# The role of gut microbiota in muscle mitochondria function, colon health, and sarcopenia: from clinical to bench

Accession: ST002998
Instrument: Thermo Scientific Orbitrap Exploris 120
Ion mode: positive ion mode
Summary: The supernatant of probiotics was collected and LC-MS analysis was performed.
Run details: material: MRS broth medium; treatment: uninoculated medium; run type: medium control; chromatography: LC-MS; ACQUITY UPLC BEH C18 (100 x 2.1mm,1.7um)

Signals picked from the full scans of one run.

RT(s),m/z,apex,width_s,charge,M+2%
17,1132.8,1.1e7,3,1,-
17,1088.8,9.4e6,5,1,-
18,641.5,5.3e7,3,1,-
18,642.0,4.0e7,3,1,-
18,476.4,1.4e7,3,-,-
18,650.0,1.3e7,3,-,-
18,628.5,1.2e7,4,-,-
18,627.5,1.1e7,3,-,-
18,640.5,9.6e6,3,-,-
18,636.4,9.1e6,5,1,-
18,628.0,9.1e6,3,-,-
18,1048.8,8.3e6,5,1,-
19,685.5,1.1e8,3,1,-
19,663.5,8.9e7,3,1,29
19,686.0,7.5e7,3,-,-
19,707.5,7.2e7,3,1,-
19,664.0,6.8e7,3,1,-
19,708.0,6.5e7,2,-,-
19,608.5,6.4e7,2,-,-
19,730.0,3.4e7,2,-,-
19,693.5,2.9e7,3,-,-
19,520.4,2.8e7,3,-,-
19,671.5,2.7e7,4,-,-
19,672.5,2.5e7,4,1,-
19,643.5,2.5e7,3,1,-
19,621.5,2.5e7,2,1,-
19,650.5,2.3e7,3,1,-
19,649.5,2.1e7,4,-,-
19,622.0,1.8e7,3,1,-
19,706.5,1.8e7,3,-,-
19,715.5,1.7e7,2,-,-
19,651.0,1.6e7,3,1,-
19,672.0,1.6e7,3,-,-
19,673.0,1.6e7,5,-,-
19,685.0,1.6e7,2,-,-
19,680.5,1.3e7,3,1,-
19,695.0,1.3e7,3,-,-
19,728.5,1.3e7,2,-,-
19,716.0,1.3e7,2,-,-
19,658.5,1.2e7,2,-,-
19,629.5,1.1e7,4,-,-
19,620.5,1.0e7,5,-,-
19,1092.8,9.4e6,3,1,-
19,659.0,9.3e6,3,-,-
19,729.1,8.9e6,3,-,-
19,629.0,8.7e6,5,-,-
19,1136.9,8.6e6,3,-,-
19,652.5,8.5e7,3,-,-
19,696.5,6.2e7,2,-,-
19,729.5,5.3e7,2,1,-
19,780.5,4.2e7,4,1,-
19,736.5,3.2e7,4,1,-
19,752.5,1.2e7,3,-,-
19,774.6,8.0e6,2,-,-
20,784.6,6.5e7,2,1,-
20,575.4,6.3e7,3,1,22
20,828.6,6.3e7,4,1,-
20,553.4,6.0e7,3,1,-
20,872.6,6.0e7,3,1,-
20,531.4,5.6e7,3,1,-
20,740.5,5.1e7,2,1,15
20,597.4,4.5e7,3,1,27
20,916.7,4.1e7,3,1,-
20,553.9,3.8e7,3,-,-
20,531.9,3.7e7,3,-,-
20,509.4,3.7e7,3,1,-
20,575.9,3.6e7,3,-,-
20,912.6,3.4e7,4,1,-
20,956.6,3.2e7,3,1,-
20,868.6,3.2e7,5,1,-
20,597.9,3.0e7,2,-,-
20,824.6,3.0e7,3,1,-
20,533.4,2.7e7,3,1,-
20,511.4,2.6e7,3,-,-
20,960.7,2.5e7,3,1,-
20,694.5,2.4e7,4,1,-
20,645.0,2.3e7,3,1,-
20,619.9,2.2e7,5,1,-
20,555.4,2.1e7,3,-,-
20,1000.7,2.0e7,3,1,-
20,703.8,1.9e7,3,1,-
20,1044.7,1.9e7,3,1,-
20,509.9,1.7e7,3,-,-
20,511.9,1.7e7,3,-,-
20,533.9,1.6e7,3,-,-
20,555.9,1.5e7,2,-,-
20,489.4,1.5e7,3,-,-
20,489.9,1.0e7,2,-,-
20,826.5,6.6e7,3,1,-
20,848.6,6.4e7,3,1,-
20,804.5,5.7e7,3,1,-
20,870.6,5.4e7,3,1,-
20,849.1,5.4e7,3,1,-
20,827.0,5.3e7,3,1,-
20,782.5,5.2e7,3,1,-
20,760.5,5.0e7,3,1,27
20,871.1,4.9e7,3,1,-
20,805.0,4.7e7,3,1,14
20,892.6,4.2e7,3,1,-
20,893.1,3.7e7,3,1,-
20,738.5,3.5e7,4,1,-
20,761.0,3.4e7,3,-,-
20,619.4,3.1e7,5,-,-
20,914.6,3.0e7,3,1,-
20,645.4,2.9e7,3,-,-
20,915.1,2.9e7,3,1,-
20,936.7,2.8e7,3,1,13
20,1002.7,2.8e7,3,1,-
20,958.7,2.7e7,3,1,-
20,716.5,2.7e7,4,1,-
20,981.2,2.5e7,3,1,-
20,959.2,2.5e7,3,1,-
20,616.1,2.5e7,3,1,-
20,615.7,2.5e7,4,1,-
20,630.4,2.4e7,3,-,-
20,630.8,2.4e7,3,-,-
20,1003.2,2.3e7,3,1,-
20,937.2,2.3e7,3,1,-
20,717.0,2.3e7,3,-,-
20,718.8,2.2e7,3,1,-
20,660.1,2.2e7,4,-,-
20,704.2,2.0e7,3,-,-
20,733.5,1.9e7,3,-,-
20,733.2,1.9e7,3,1,-
20,659.7,1.9e7,3,1,-
20,733.8,1.9e7,3,-,-
20,1046.7,1.9e7,3,1,-
20,674.4,1.8e7,3,1,-
20,747.8,1.8e7,3,1,-
20,718.5,1.7e7,3,1,-
20,1047.2,1.7e7,3,1,-
20,689.5,1.6e7,3,-,-
20,1024.7,1.5e7,3,1,-
20,719.2,1.5e7,3,-,-
20,762.9,1.4e7,3,1,-
20,763.2,1.4e7,3,-,-
20,601.0,1.4e7,3,1,-
20,601.4,1.3e7,4,-,-
20,689.1,1.3e7,3,1,-
20,777.2,1.2e7,3,1,-
20,945.7,1.0e7,3,-,-
20,1090.7,1.0e7,4,1,-
20,945.2,1.0e7,3,1,-
20,777.5,9.6e6,3,1,-
20,689.8,8.9e6,4,-,-
20,791.9,8.8e6,3,1,-
20,710.2,8.4e6,2,-,-
20,813.5,8.2e6,3,1,-
20,967.7,8.2e6,3,-,-
20,792.2,8.1e6,3,-,-
21,980.7,2.8e7,3,1,-
21,739.0,2.6e7,4,1,-
21,674.8,1.8e7,3,-,-
21,1025.2,1.7e7,3,1,-
21,748.5,1.3e7,3,-,-
21,631.1,1.2e7,3,-,-
21,704.5,1.1e7,3,-,-
21,1069.2,1.1e7,3,1,-
21,616.4,1.1e7,5,-,-
21,675.1,1.1e7,3,-,-
21,923.6,9.5e6,3,1,-
21,1068.7,9.5e6,3,1,-
21,835.5,8.3e6,3,-,-
21,857.6,8.2e6,3,1,-
23,465.3,9.5e6,5,-,-
24,692.4,2.9e7,3,-,-
24,399.2,1.4e7,5,-,-
24,443.3,1.4e7,4,1,16
25,828.6,2.4e7,3,1,-
25,487.3,8.5e6,7,1,-
26,509.4,6.4e7,3,1,-
26,872.6,4.0e7,3,1,20
26,509.9,3.7e7,3,-,-
26,916.7,3.4e7,3,1,17
26,956.6,2.5e7,3,1,-
26,1000.7,2.0e7,3,1,-
26,169.1,1.4e7,3,-,-
26,1077.3,8.0e6,5,-,-
26,553.4,1.3e8,3,1,-
26,531.4,9.6e7,3,1,-
26,553.9,7.1e7,3,-,-
26,511.4,5.7e7,3,-,-
26,531.9,5.7e7,3,-,-
26,511.9,3.2e7,2,-,-
26,489.4,3.0e7,3,-,-
26,871.1,2.9e7,2,-,-
26,848.6,2.3e7,3,1,-
26,826.6,1.7e7,3,1,-
26,1044.7,1.5e7,4,1,-
26,827.1,1.5e7,3,-,-
26,517.3,8.8e6,3,-,-
27,575.4,1.2e8,3,1,-
27,597.4,1.0e8,3,1,-
27,575.9,7.4e7,3,-,-
27,597.9,6.9e7,3,-,-
27,619.4,6.6e7,2,1,-
27,110.1,6.4e7,3,1,-
27,555.4,5.8e7,4,-,-
27,936.7,5.8e7,3,1,16
27,533.4,5.7e7,3,-,-
